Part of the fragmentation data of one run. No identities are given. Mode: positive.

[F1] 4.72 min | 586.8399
111.0471/16,
113.0624/33,
131.0712/20,
133.0874/70,
155.0733/18,
160.1130/17,
166.0865/18,
177.1157/49,
180.1046/39,
194.0313/100,
199.1791/17,
217.1066/37,
226.0977/18,
229.1591/19,
243.1287/18,
249.1242/16,
261.1382/32,
277.1012/17,
283.1767/24,
305.1720/31,
349.1901/21,
393.2176/45,
394.2213/19,
437.2462/42,
481.2707/25,
521.2726/16,
564.3026/23,
568.1664/16

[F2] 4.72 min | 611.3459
126.0929/12,
133.0896/52,
164.0736/34,
166.0878/20,
177.1180/20,
180.1057/33,
182.0833/72,
195.1197/23,
239.1499/21,
243.1287/16,
251.0758/11,
287.1510/11,
295.1018/12,
305.1810/23,
331.1750/17,
343.1743/21,
344.1764/34,
345.1871/30,
349.1858/12,
371.2353/11,
393.2159/22,
470.2772/29,
486.2633/13,
486.2783/21,
608.3341/18,
608.8262/19,
609.3329/31,
611.3447/100

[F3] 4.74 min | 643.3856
108.0824/2,
119.0551/1,
120.0834/2,
124.0767/2,
129.1020/1,
138.0944/12,
159.0925/1,
162.0966/1,
164.0734/2,
166.0890/22,
167.0939/3,
168.1044/8,
177.1208/2,
180.1054/55,
181.1088/8,
182.0921/2,
182.1145/2,
215.1466/2,
245.1698/16,
287.1814/3,
304.1576/1,
305.1920/100,
306.1942/18,
307.1943/4,
353.1192/2,
468.2599/1,
485.1467/3,
518.2478/1

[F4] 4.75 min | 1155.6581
133.0898/3,
147.1191/4,
155.0759/4,
164.0725/4,
177.0517/2,
177.1164/3,
199.1054/3,
262.1658/3,
287.1543/3,
305.1882/8,
310.2141/2,
319.1350/3,
331.1832/4,
332.1337/2,
397.1872/2,
399.1903/2,
399.2975/3,
412.1577/3,
421.1082/2,
439.1525/2,
555.2813/2,
597.3051/2,
641.2993/2,
713.9424/2,
730.3948/2,
1099.0229/2,
1134.6937/3,
1155.6624/100

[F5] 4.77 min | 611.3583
99.0491/6,
133.0892/20,
137.0606/8,
155.0737/9,
166.0904/8,
180.1044/27,
233.0621/6,
303.1744/6,
306.0822/7,
343.1718/65,
344.1788/69,
345.1869/100,
346.1906/20,
393.2150/7,
466.2448/13,
468.2592/17,
469.2661/11,
470.2742/85,
471.2772/22,
472.2758/9,
481.2748/13,
484.2540/10,
486.2676/76,
487.2750/18,
591.3287/11,
608.3279/35,
608.8314/25,
609.3342/36

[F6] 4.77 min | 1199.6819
133.0888/7,
163.0439/4,
177.1173/8,
186.0758/3,
219.1246/3,
222.9070/3,
225.1176/3,
261.1202/3,
275.1247/3,
287.1583/3,
306.1898/3,
314.1808/3,
331.1809/2,
332.1711/3,
375.2151/4,
376.2210/3,
419.2410/4,
523.6986/3,
532.2580/3,
550.3247/3,
751.2930/3,
769.1650/2,
1069.9893/3,
1083.0460/3,
1159.2834/3,
1180.3413/2,
1195.7272/2,
1199.6902/100

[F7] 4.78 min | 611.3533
133.0869/9,
166.0904/10,
177.1140/7,
180.1043/25,
261.1346/6,
306.0804/8,
343.1721/42,
344.1782/55,
345.1868/76,
346.1886/19,
393.2202/7,
437.2501/7,
440.2239/6,
466.2417/11,
468.2586/11,
469.2672/7,
470.2746/43,
471.2763/12,
481.2707/7,
485.2530/8,
486.2686/40,
487.2771/16,
525.2937/6,
591.3283/13,
608.3289/19,
608.8342/16,
609.3377/34,
611.3475/100

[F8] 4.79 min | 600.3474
120.0819/46,
133.0884/70,
155.0741/34,
166.0872/26,
168.1065/35,
177.1127/38,
180.1057/76,
195.1264/59,
217.1076/31,
239.1545/28,
261.1329/52,
292.1012/100,
293.1037/62,
294.0929/50,
305.1623/63,
345.1896/63,
349.1906/65,
393.2185/56,
394.2135/34,
437.2433/67,
470.2684/28,
471.2823/28,
472.2566/51,
473.2529/34,
481.2725/50,
525.3071/45,
597.3527/52,
598.3532/28

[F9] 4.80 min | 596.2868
120.0814/5,
133.0891/11,
136.0746/6,
168.1055/4,
175.0957/4,
177.1136/8,
180.1074/21,
181.1072/5,
199.0989/7,
221.1486/4,
230.0868/4,
243.1281/4,
246.0895/6,
263.1378/5,
274.0860/11,
287.1501/7,
292.1018/100,
293.1029/16,
294.0988/10,
305.1890/4,
345.1852/6,
361.1950/5,
470.2776/9,
471.2797/5,
472.2593/8,
473.2604/5,
481.2680/5,
594.7270/4

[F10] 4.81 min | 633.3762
111.0449/33,
131.0701/23,
133.0898/92,
137.0626/26,
155.0757/31,
164.0740/24,
166.0900/22,
173.0910/27,
175.0991/26,
177.1189/43,
180.1059/53,
195.1261/27,
199.0980/30,
239.1525/28,
243.1338/29,
293.1975/22,
305.1899/54,
328.1245/22,
343.1677/100,
391.2007/34,
393.2140/64,
415.2064/23,
419.2116/23,
437.2406/33,
525.3022/32,
630.3462/60,
630.8478/76,
631.3408/56

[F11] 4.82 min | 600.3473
133.0900/35,
137.0626/29,
157.0919/26,
167.0873/29,
168.1035/26,
173.0854/52,
175.0801/27,
180.1042/100,
181.1091/36,
261.1380/38,
292.0988/48,
293.1045/47,
294.0966/42,
299.0566/28,
331.1756/38,
345.1883/40,
349.1937/57,
375.1440/29,
393.2177/29,
437.2393/50,
472.2440/37,
473.2568/31,
481.2730/71,
489.2814/26,
525.3033/42,
571.2077/29,
597.3487/61,
598.3642/31

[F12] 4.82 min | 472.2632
102.0715/7,
110.0725/6,
120.0832/6,
133.0891/10,
136.0785/7,
149.0604/6,
150.0921/5,
153.0708/5,
155.0969/5,
168.0796/7,
168.1073/5,
173.1335/5,
180.1059/12,
182.0970/11,
192.1061/5,
212.0801/5,
213.1206/5,
245.1814/4,
288.1723/9,
301.1725/8,
303.1779/8,
310.1110/5,
337.1812/5,
345.1887/6,
347.1780/100,
348.1781/16,
454.2539/5,
472.2665/23

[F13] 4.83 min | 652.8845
120.0810/30,
133.0896/40,
159.0968/32,
166.0894/44,
175.0911/41,
177.1141/51,
180.1062/100,
261.1390/55,
289.1569/36,
293.2032/39,
297.1430/32,
305.1826/71,
327.2173/33,
330.1336/35,
331.1432/31,
343.1769/43,
349.1871/49,
371.2398/32,
393.2204/41,
409.2310/30,
437.2505/43,
481.2720/37,
484.2563/60,
510.2272/37,
512.2365/40,
630.8464/30,
631.2692/30,
650.2339/30

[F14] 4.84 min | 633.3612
111.0473/7,
133.0889/14,
166.0858/6,
175.1014/5,
177.1161/10,
180.1039/8,
181.0528/5,
210.1185/5,
217.1038/6,
217.1335/5,
289.1516/6,
305.1647/7,
343.1719/100,
344.1764/27,
349.1941/7,
393.2098/6,
437.2439/11,
452.2324/5,
466.2391/6,
467.2498/12,
481.2739/5,
510.2372/8,
525.3058/7,
630.3474/19,
630.8520/12,
631.3491/15,
631.8453/7,
633.3545/75

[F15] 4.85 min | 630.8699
111.0435/30,
133.0877/100,
155.0769/34,
159.0924/39,
175.0979/42,
177.1160/61,
180.1042/97,
181.1019/41,
194.0892/51,
199.1882/29,
217.1101/42,
229.1569/47,
261.1376/33,
303.1865/35,
305.1660/41,
330.2121/37,
343.1712/63,
349.1872/98,
393.2156/41,
437.2464/47,
438.2498/32,
481.2640/41,
485.2639/33,
525.2987/54,
526.3048/29,
565.2892/28,
569.3315/36,
629.3341/29

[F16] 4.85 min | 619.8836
111.0464/25,
120.0817/27,
129.1038/28,
133.0894/96,
134.0947/34,
166.0863/23,
167.0329/24,
168.1070/30,
180.1053/100,
181.0568/24,
193.1055/24,
199.1029/25,
209.1090/24,
223.1100/23,
243.1318/29,
244.1267/29,
305.1600/41,
305.1934/24,
349.1924/43,
371.1688/25,
393.2141/28,
437.2493/60,
462.1223/24,
481.2796/59,
525.2997/52,
540.0228/63,
558.0217/42,
617.2755/24

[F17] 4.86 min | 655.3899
111.0489/24,
133.0883/100,
137.0617/18,
153.0593/22,
155.0721/21,
157.0832/21,
166.0874/22,
173.0860/17,
177.1152/37,
180.1046/37,
201.1257/16,
211.1480/19,
229.1563/31,
243.1247/21,
277.1035/17,
283.1782/26,
289.1588/16,
303.1528/16,
305.1888/23,
316.1608/30,
344.1649/16,
355.1401/18,
393.2172/21,
510.2366/28,
511.2219/21,
652.3525/50,
652.8530/38,
653.3611/31

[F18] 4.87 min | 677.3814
133.0891/20,
139.0368/12,
166.0925/11,
177.1144/11,
180.1049/51,
182.0841/9,
213.1283/8,
267.0940/8,
287.1581/9,
293.1934/13,
301.1676/9,
303.1467/8,
305.1899/10,
307.1705/12,
325.1624/9,
349.1886/9,
350.1952/9,
362.1929/10,
393.2136/13,
437.2477/16,
475.2616/12,
481.2645/12,
658.2504/9,
674.3721/33,
674.8632/14,
675.3765/16,
675.8735/20,
677.3804/100

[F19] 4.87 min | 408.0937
144.0859/3,
162.0992/3,
168.1007/3,
171.1015/3,
180.1042/4,
197.1314/3,
204.1108/3,
227.0944/3,
230.0448/4,
242.0417/3,
243.0921/3,
256.1173/3,
258.0364/33,
259.0438/7,
260.0344/9,
273.1287/3,
286.0318/100,
287.0323/12,
288.0287/24,
289.0310/5,
299.1389/3,
304.0416/37,
305.0449/4,
306.0390/14,
307.0366/4,
362.0484/7,
406.2512/4,
408.0974/3

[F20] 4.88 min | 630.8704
99.0486/22,
110.0706/22,
111.0493/42,
116.0732/22,
133.0889/100,
153.0825/24,
155.0686/29,
168.1039/38,
175.0975/25,
177.1153/57,
180.1038/70,
181.1071/36,
195.1280/33,
199.0963/53,
215.0925/23,
233.0738/23,
279.1490/24,
287.1563/23,
299.1618/24,
305.1650/40,
329.1597/28,
343.1664/94,
393.2099/24,
437.2453/22,
481.2740/48,
485.2663/30,
525.2834/33,
611.3336/35

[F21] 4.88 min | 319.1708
106.0663/20,
134.0996/20,
135.0704/27,
136.0763/46,
136.0979/18,
145.1028/19,
148.0779/100,
162.0934/24,
164.0708/22,
166.0885/50,
176.0724/35,
178.0894/18,
180.1066/18,
190.0888/20,
194.0854/72,
196.0986/18,
206.0818/18,
211.0758/22,
214.0567/19,
216.1033/21,
226.0881/18,
228.1064/20,
229.0778/25,
257.0733/23,
258.1140/34,
259.1228/17,
290.1755/20,
304.1212/18

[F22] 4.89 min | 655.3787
113.0608/20,
132.1034/21,
133.0883/37,
137.0606/20,
138.0907/22,
166.0927/23,
168.1054/23,
177.1142/27,
180.1067/76,
183.0863/22,
199.1018/20,
239.1540/33,
243.1202/25,
261.1375/21,
287.1539/22,
289.1577/20,
305.1607/19,
316.1488/20,
437.2378/29,
459.1992/20,
461.1904/20,
484.2525/34,
510.2271/20,
526.2881/20,
529.2603/22,
652.3647/100,
652.8619/62,
653.3631/63

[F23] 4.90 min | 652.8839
120.0862/30,
126.0921/44,
133.0887/100,
166.0919/34,
177.1136/60,
180.1049/92,
183.1517/46,
221.1363/28,
229.1281/30,
243.1284/29,
261.1306/45,
269.1521/28,
287.1487/38,
289.1612/31,
303.1768/49,
305.1786/29,
311.1462/26,
327.1423/36,
338.1204/29,
349.1884/38,
365.1916/27,
393.2157/57,
437.2408/52,
437.2461/43,
481.2726/26,
482.2424/44,
484.2523/29,
510.2445/37

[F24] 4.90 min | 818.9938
95.0514/31,
99.0475/29,
131.0699/26,
133.0879/100,
163.0833/33,
168.1054/24,
175.0947/24,
177.1139/79,
178.1232/24,
180.1054/58,
182.0819/24,
195.1244/50,
239.1515/34,
283.1801/69,
293.1914/23,
305.1954/35,
307.1754/33,
327.2048/58,
331.1764/28,
334.1887/25,
357.1960/23,
375.2089/26,
385.1602/23,
485.2567/24,
815.9676/32,
816.4645/70,
816.9346/28,
817.4413/41

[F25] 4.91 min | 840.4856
99.0453/11,
113.0610/12,
120.0821/13,
133.0886/27,
177.1159/28,
180.1052/25,
195.1248/17,
201.1202/12,
212.1024/10,
219.1217/16,
239.1544/10,
261.1341/12,
283.1795/25,
305.1634/12,
349.1879/30,
350.1906/12,
393.2156/16,
437.2473/17,
482.2776/11,
581.2510/10,
804.8364/10,
837.4579/21,
837.9526/13,
837.9719/20,
837.9874/15,
838.4600/35,
838.9763/22,
840.4858/100

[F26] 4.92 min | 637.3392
271.1490/2,
343.1735/32,
344.1820/100,
345.1846/17,
346.1855/2,
468.2599/2,
469.2691/17,
470.2717/5,
471.2742/1,
512.2506/9,
513.2541/3,
637.3401/38

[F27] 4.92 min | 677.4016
133.0885/100,
137.0632/27,
155.0742/24,
159.0945/23,
175.1018/27,
175.1280/23,
177.1132/38,
180.1042/62,
181.0840/27,
181.1101/30,
195.1280/33,
207.1157/52,
229.1557/28,
235.0691/22,
235.1108/36,
285.0831/23,
337.1881/23,
350.1429/73,
351.1386/33,
419.2279/26,
421.2190/41,
437.2505/28,
449.2075/29,
548.3000/26,
674.3802/48,
674.8712/67,
675.3039/26,
675.3763/47

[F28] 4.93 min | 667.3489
120.0836/15,
133.0865/21,
137.0662/21,
166.0906/21,
180.1049/35,
181.0474/13,
215.1439/25,
229.1234/14,
243.1325/12,
314.2021/15,
334.1355/13,
342.2029/31,
343.1724/24,
344.1809/16,
366.1698/13,
373.1872/41,
393.2158/23,
437.2466/15,
438.2093/25,
466.2430/100,
467.2468/78,
468.2569/30,
481.2687/13,
499.2674/13,
510.2386/17,
525.3040/17,
635.3252/55,
636.3323/34

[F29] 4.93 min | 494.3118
110.0724/22,
119.0523/27,
120.0849/22,
136.0907/23,
155.0916/24,
156.0853/23,
159.0937/33,
168.1030/37,
171.1128/23,
180.1045/100,
181.1080/41,
184.0780/47,
185.0814/24,
188.0703/23,
191.1576/22,
206.0855/49,
212.0706/24,
215.1463/25,
233.1686/27,
241.0927/24,
245.1713/24,
299.1117/23,
299.1416/28,
313.0971/24,
340.1438/30,
343.1771/38,
369.1452/25,
476.1728/24

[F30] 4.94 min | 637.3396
271.1491/2,
329.1569/1,
343.1734/36,
344.1819/100,
345.1837/20,
346.1844/3,
468.2589/2,
469.2680/14,
470.2712/5,
512.2510/9,
513.2540/4,
637.3389/32

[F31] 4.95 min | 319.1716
108.0464/38,
124.0766/27,
126.0934/53,
134.0973/28,
136.0793/49,
148.0787/33,
164.0746/50,
165.0751/19,
168.0674/24,
169.0741/19,
180.1038/37,
194.1198/47,
196.0999/25,
198.1207/23,
211.1267/55,
212.1346/25,
225.1432/44,
226.1488/17,
255.1135/21,
258.1104/24,
270.1375/57,
271.1496/55,
272.1552/25,
284.1549/47,
285.1631/100,
286.1683/21,
299.1802/49,
300.1837/18

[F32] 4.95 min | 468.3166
93.0435/3,
109.1038/3,
110.0733/51,
111.0751/6,
120.0830/5,
126.0951/4,
144.0841/3,
156.0800/100,
157.0788/4,
157.1060/5,
168.1028/5,
179.1000/4,
180.1042/16,
225.1378/3,
232.1060/3,
253.0989/3,
269.1351/4,
272.1360/3,
305.1867/3,
343.1729/9,
344.1804/23,
345.1431/4,
345.1791/10,
388.2173/3,
403.1392/3,
450.1984/3,
466.2982/3,
468.3191/28

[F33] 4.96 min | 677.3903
113.0622/27,
125.0647/21,
133.0888/41,
155.0741/37,
166.0901/27,
168.1029/24,
174.0740/21,
177.1177/54,
180.1045/72,
185.1292/23,
196.0798/24,
229.1210/21,
254.1144/21,
279.1831/21,
296.1594/30,
305.1598/27,
349.1932/34,
350.1417/25,
351.1933/21,
382.1859/27,
393.2223/34,
438.2458/25,
449.1953/24,
481.2574/22,
674.3659/100,
674.8672/45,
675.3688/46,
675.8636/23

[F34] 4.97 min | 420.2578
108.0824/4,
109.0859/4,
122.0993/3,
126.0941/5,
128.0735/4,
142.0830/3,
148.1143/5,
150.0924/4,
162.1317/5,
168.1043/13,
174.1309/26,
175.1341/6,
180.1059/6,
182.1209/3,
188.0747/3,
190.1625/4,
192.1040/3,
216.1414/12,
233.1738/4,
234.1531/100,
235.1563/18,
293.1949/6,
295.1662/8,
296.1775/3,
299.2225/5,
359.2359/8,
376.2653/4,
420.2619/3

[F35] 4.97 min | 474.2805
109.0763/1,
121.0690/2,
128.0762/1,
130.0703/2,
136.0895/17,
137.0885/2,
150.0931/2,
164.0819/1,
166.0901/2,
167.0404/2,
168.1041/6,
170.0949/6,
180.1055/8,
181.1104/2,
182.0955/100,
183.0979/10,
184.1011/2,
199.1845/2,
206.1172/1,
289.1347/1,
293.1961/3,
305.1945/1,
308.1618/1,
333.1577/1,
346.1371/4,
347.1382/2,
471.2129/1,
474.2817/15

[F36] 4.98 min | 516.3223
102.0688/54,
111.0766/30,
124.0810/46,
126.0921/42,
133.0881/73,
136.0820/30,
146.0959/29,
150.0578/30,
150.0921/32,
160.0587/28,
160.0743/44,
161.0709/29,
168.1043/46,
180.1036/100,
181.1103/30,
197.1062/40,
211.1142/38,
225.1300/29,
226.1201/65,
227.1274/33,
245.0831/33,
297.1143/50,
327.0987/47,
337.1665/49,
344.1708/31,
357.1885/80,
358.1888/31,
375.1556/34

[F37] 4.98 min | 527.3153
120.0797/35,
121.0657/25,
124.0789/27,
126.0960/28,
132.0804/30,
133.0880/64,
141.0695/27,
157.1364/27,
166.0876/27,
177.1132/50,
180.1054/100,
194.0354/30,
195.1211/28,
210.1107/53,
285.2124/29,
293.1912/32,
296.0936/25,
302.1623/26,
334.2121/28,
341.1557/37,
344.1107/29,
355.1190/27,
358.1447/25,
383.1674/25,
401.1827/25,
403.0516/26,
445.0584/43,
524.3046/25

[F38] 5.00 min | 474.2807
126.0979/2,
136.0890/20,
137.0931/2,
149.0638/2,
163.0764/3,
166.0906/5,
168.1066/7,
170.0957/9,
171.1021/2,
180.1050/18,
181.1102/3,
182.0958/100,
183.0985/12,
194.1225/3,
197.1137/2,
245.1854/2,
286.1654/3,
293.1890/2,
295.0772/2,
345.1861/4,
346.1382/5,
346.1913/8,
347.1306/4,
347.1919/5,
399.1404/2,
471.2798/4,
472.2639/3,
474.2799/16

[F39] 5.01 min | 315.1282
103.0535/17,
105.0717/28,
107.0508/31,
117.0703/10,
120.0840/9,
123.0466/48,
124.0469/12,
132.0904/8,
133.0668/100,
134.0720/10,
144.0825/8,
145.0683/58,
147.0806/10,
148.0804/12,
149.0622/21,
159.0811/9,
161.0647/19,
162.0610/12,
163.0379/10,
165.0593/14,
175.1153/11,
177.0622/9,
179.0809/9,
191.1044/9,
194.0789/9,
203.1092/10,
232.1178/28,
279.1025/9

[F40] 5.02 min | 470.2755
110.0739/15,
124.0785/3,
126.0956/9,
152.0720/4,
156.0796/18,
166.0891/22,
168.1031/2,
178.0876/4,
180.1045/13,
181.1093/3,
182.0954/6,
271.1498/4,
272.1577/3,
282.1171/2,
285.1654/11,
286.1129/3,
286.1688/3,
302.1438/2,
303.1751/2,
327.1760/2,
344.1794/21,
345.1869/100,
346.1343/17,
346.1918/24,
347.1374/5,
347.1934/3,
468.3189/5,
470.2757/39

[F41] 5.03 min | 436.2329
120.0800/5,
126.0941/7,
130.0649/11,
146.0630/8,
148.1152/5,
150.0996/6,
161.0603/5,
164.0739/6,
166.0915/9,
168.1054/8,
180.1064/8,
182.1203/6,
192.1054/5,
194.1148/4,
233.1013/4,
247.1348/6,
251.1212/6,
252.1255/5,
263.1846/8,
290.1757/4,
293.1346/6,
294.1420/6,
311.1453/100,
312.1478/36,
347.1005/4,
434.2483/5,
434.2740/7,
436.2355/9

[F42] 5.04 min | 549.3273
102.0710/17,
124.0793/16,
126.0932/25,
133.0884/66,
137.0638/19,
144.0787/57,
145.0837/17,
166.0911/30,
168.1045/31,
177.1160/62,
180.1044/100,
181.1060/18,
188.1024/18,
218.0813/32,
221.1411/20,
242.1137/17,
246.0956/16,
254.1203/21,
275.1798/20,
331.1757/26,
386.1641/17,
400.1827/18,
405.2094/28,
412.2381/18,
421.2136/18,
435.2167/18,
530.2987/48,
546.3024/21

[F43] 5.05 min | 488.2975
110.0729/6,
126.0940/1,
150.0987/1,
160.0903/3,
166.0929/3,
168.1059/6,
169.1043/1,
170.0858/2,
178.1006/36,
179.1034/4,
180.1051/5,
181.1091/1,
184.1131/8,
185.1157/1,
196.1123/100,
197.1141/12,
233.1692/1,
275.1804/2,
277.1106/1,
303.1772/1,
345.1479/2,
347.1652/1,
361.1959/2,
474.3664/2,
488.2979/18

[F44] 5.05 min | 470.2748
110.0744/21,
120.0865/9,
121.0890/6,
124.0766/10,
126.0918/15,
156.0802/26,
164.0739/6,
166.0881/18,
168.1042/8,
178.0883/9,
180.1058/26,
182.0952/14,
227.0879/6,
272.1569/7,
285.1653/8,
300.1806/6,
303.1750/8,
328.1300/7,
341.1461/6,
343.1726/9,
344.1757/26,
345.1887/100,
346.1345/52,
346.1909/14,
347.1406/9,
468.2507/10,
468.3066/15,
470.2747/36

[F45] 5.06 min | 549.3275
124.0788/18,
133.0888/24,
150.0930/25,
155.1057/18,
166.0940/16,
168.0648/21,
168.1022/22,
173.1301/17,
180.1048/100,
181.1065/19,
195.0681/16,
212.1113/20,
221.1448/14,
225.1273/21,
243.0963/24,
284.1745/15,
285.0787/16,
289.1646/15,
293.1234/20,
293.1635/19,
293.1924/17,
303.1702/24,
321.1841/17,
391.2029/15,
405.2097/25,
427.2008/34,
530.2979/28,
547.2703/17

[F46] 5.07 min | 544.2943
120.0819/10,
124.0825/7,
126.0966/7,
133.0903/8,
140.0567/14,
151.0448/12,
168.1061/18,
177.1131/8,
180.0558/8,
180.1049/29,
194.0844/10,
240.1096/100,
241.1139/17,
242.1115/9,
251.1051/8,
272.1136/8,
288.1288/10,
293.1895/13,
305.1255/8,
306.1435/10,
328.1861/8,
343.1696/26,
344.1771/8,
381.1304/8,
417.2029/9,
420.2273/8,
421.1654/8,
542.2940/11

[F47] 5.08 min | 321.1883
93.0602/3,
107.0787/3,
108.0833/77,
109.0866/8,
120.0837/3,
122.0991/6,
126.0938/22,
132.0852/5,
134.0990/8,
135.0733/2,
136.0785/71,
137.0827/8,
148.0782/4,
150.0944/100,
151.0974/7,
168.1050/57,
169.1078/6,
178.0900/35,
179.0935/3,
194.1229/4,
195.1270/3,
196.1004/22,
197.1030/4,
233.1697/10,
234.1692/3,
261.1656/7,
275.1818/15,
285.1662/3

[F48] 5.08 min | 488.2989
108.0831/1,
110.0745/4,
138.0576/1,
150.0965/1,
160.0905/2,
161.0952/2,
166.1023/2,
168.1060/4,
178.1013/29,
179.1048/4,
180.0707/2,
180.1051/18,
181.1069/2,
184.1120/8,
196.1122/100,
197.1126/13,
198.1188/1,
258.0809/1,
275.1823/2,
293.1863/1,
305.1940/1,
329.1467/1,
345.1521/3,
346.1533/2,
361.1974/2,
472.2459/1,
474.3688/1,
488.2959/18

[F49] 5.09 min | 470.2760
110.0735/2,
124.0778/2,
126.0935/6,
148.0756/1,
156.0794/2,
166.0894/12,
167.0937/2,
178.0902/3,
180.1044/7,
181.1079/1,
194.0846/2,
271.1507/2,
272.1559/3,
273.1609/1,
285.1665/6,
286.1693/2,
303.1770/3,
330.1631/1,
344.1805/6,
345.1888/100,
346.1382/1,
346.1920/23,
347.1943/4,
468.3196/2,
470.2766/54

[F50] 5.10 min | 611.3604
180.1053/5,
194.0842/5,
245.1330/2,
285.1662/2,
289.1624/4,
301.1612/13,
302.1636/4,
303.1778/2,
329.1571/7,
331.1728/3,
343.1736/24,
344.1811/51,
345.1851/13,
361.1844/3,
408.2386/2,
450.2482/2,
466.2437/4,
467.2500/4,
468.2609/100,
469.2635/40,
470.2662/8,
471.2662/2,
486.2717/5,
487.2740/2,
593.3488/55,
594.3524/23,
595.3535/7,
611.3588/8

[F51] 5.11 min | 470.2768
108.0844/1,
124.0796/2,
126.0937/5,
136.0787/1,
156.0818/3,
166.0899/13,
167.0909/2,
178.0893/4,
180.1057/7,
181.1073/1,
194.0827/3,
199.1838/1,
271.1501/1,
272.1571/5,
273.1618/1,
285.1672/5,
286.1690/2,
303.1802/4,
304.1780/2,
327.1745/1,
330.1642/2,
344.1799/8,
345.1896/100,
346.1920/23,
347.1966/4,
468.3130/2,
470.2767/51

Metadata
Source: Homo sapiens
MS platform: maXis
Study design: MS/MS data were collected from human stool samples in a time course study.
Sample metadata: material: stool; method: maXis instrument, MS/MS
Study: Human Stool Study from Human Stool
